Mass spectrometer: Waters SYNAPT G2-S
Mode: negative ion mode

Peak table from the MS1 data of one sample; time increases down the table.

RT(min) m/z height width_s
5.29 297.896 2.8e2 20
5.29 446.898 2.3e2 61
5.29 393.137 2.1e2 32
5.29 420.832 1.9e2 23
5.35 180.972 9.1e2 93
5.35 146.961 9.0e2 146
5.35 316.944 7.6e2 64
5.35 318.131 6.6e2 36
5.35 384.930 6.2e2 43
5.35 359.131 3.1e2 28
5.35 150.915 2.8e2 68
5.35 363.185 2.5e2 32
5.35 153.091 2.3e2 33
5.43 101.941 1.0e3 110
5.43 320.149 6.6e2 32
5.43 289.882 6.3e2 189
5.43 371.895 4.2e2 28
5.43 149.907 3.3e2 116
5.43 322.909 2.2e2 33
5.49 283.047 1.1e3 20
5.49 344.015 1.0e3 40
5.49 195.912 1.0e3 124
5.49 341.154 9.6e2 32
5.49 397.144 5.1e2 36
5.49 378.912 4.8e2 60
5.49 194.904 3.7e2 117
5.49 186.927 3.4e2 51
5.56 237.051 8.0e2 25
5.56 425.037 5.3e2 25
5.56 565.177 3.6e2 48
5.62 445.185 1.0e3 20
5.62 291.142 9.5e2 33
5.62 271.153 8.3e2 16
5.62 207.930 5.2e2 109
5.62 352.847 2.4e2 36
5.70 453.131 1.2e3 15
5.70 435.217 1.2e3 40
5.70 451.115 9.1e2 23
5.70 313.106 3.4e2 43
5.76 423.122 1.1e3 23
